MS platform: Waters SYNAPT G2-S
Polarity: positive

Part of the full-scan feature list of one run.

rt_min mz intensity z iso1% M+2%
12.13 696.134 1.0e3 - - -
12.13 689.453 1.0e3 - - -
12.13 550.627 9.8e2 - - -
12.13 766.686 9.8e2 - - -
12.13 719.659 9.6e2 - - -
12.13 683.870 9.2e2 - - -
12.13 763.923 8.8e2 - - -
12.14 742.714 1.7e3 - - -
12.14 754.513 1.6e3 - - -
12.14 809.951 1.6e3 - - -
12.14 742.165 1.4e3 - - -
12.14 720.475 1.4e3 - - -
12.14 716.479 1.3e3 - - -
12.14 713.690 1.2e3 - - -
12.14 770.940 1.1e3 - - -
12.14 765.527 9.9e2 - - -
12.14 703.309 9.6e2 - - -
12.14 823.544 9.1e2 - - -
12.14 813.146 8.9e2 - - -
12.14 734.823 8.7e2 - - -
12.14 726.286 8.4e2 - - -
12.14 758.848 8.3e2 2 133 -
12.16 725.493 1.7e3 1 57 -
12.16 744.996 1.2e3 2 108 -
12.16 779.744 1.1e3 - - -
12.16 796.534 1.1e3 - - -
12.16 709.824 1.1e3 - - -
12.16 803.528 1.0e3 - - -
12.16 733.836 9.9e2 3 119 -
12.16 850.571 9.8e2 - - -
12.16 713.095 9.1e2 - - -
12.16 817.568 8.8e2 - - -
12.16 809.547 8.7e2 - - -
12.16 704.890 8.1e2 - - -
12.16 800.947 7.5e2 - - -
12.18 742.317 2.0e3 - - -
12.18 783.519 1.2e3 - - -
12.18 792.341 1.1e3 - - -
12.18 779.517 1.1e3 - - -
12.18 733.708 1.0e3 - - -
12.18 801.154 9.7e2 - - -
12.18 719.325 9.2e2 - - -
12.18 724.110 8.7e2 - - -
12.18 772.337 8.1e2 - - -
12.19 804.546 1.8e3 - - -
12.19 751.310 1.5e3 - - -
12.19 785.530 1.4e3 2 60 -
12.19 768.505 1.4e3 - - -
12.19 790.527 1.3e3 - - -
12.19 684.200 1.2e3 - - -
12.19 780.337 1.2e3 - - -
12.19 839.571 1.2e3 - - -
12.19 771.926 1.1e3 - - -
12.19 734.901 9.8e2 - - -
12.19 708.671 8.8e2 - - -
12.21 766.524 1.8e3 - - -
12.21 771.529 1.3e3 - - -
12.21 705.480 1.2e3 - - -
12.21 772.719 1.1e3 - - -
12.21 733.908 1.0e3 - - -
12.21 763.125 1.0e3 - - -
12.21 757.501 9.8e2 - - -
12.21 706.466 9.0e2 - - -
12.21 751.676 8.2e2 - - -
12.21 719.156 7.8e2 - - -
12.21 697.476 7.7e2 - - -
12.23 772.520 1.8e3 - - -
12.23 775.522 1.4e3 - - -
12.23 735.501 1.3e3 - - -
12.23 725.301 1.2e3 - - -
12.23 791.541 1.2e3 - - -
12.23 762.138 8.9e2 - - -
12.23 792.945 8.4e2 - - -
12.23 722.818 7.2e2 - - -
12.23 825.555 7.0e2 - - -
12.25 738.495 1.5e3 1 68 -
12.25 793.336 1.4e3 - - -
12.25 716.301 1.3e3 - - -
12.25 771.515 1.2e3 - - -
12.25 712.815 1.1e3 - - -
12.25 724.908 9.4e2 - - -
12.25 792.146 9.2e2 - - -
12.25 723.472 8.7e2 - - -
12.25 767.120 8.4e2 - - -
12.25 747.309 7.0e2 - - -
12.25 677.449 6.8e2 - - -
12.26 821.562 1.3e3 - - -
12.26 745.322 1.3e3 - - -
12.26 743.515 1.3e3 - - -
12.26 716.494 1.2e3 - - -
12.26 698.472 1.1e3 - - -
12.26 744.006 8.3e2 - - -
12.28 712.651 1.1e3 - - -
12.28 737.165 8.8e2 - - -
12.28 783.345 8.7e2 - - -
12.28 747.157 8.6e2 - - -
12.30 750.406 1.8e3 - - -
12.30 783.534 1.5e3 - - -
12.30 727.481 1.3e3 - - -
12.30 834.562 1.1e3 - - -
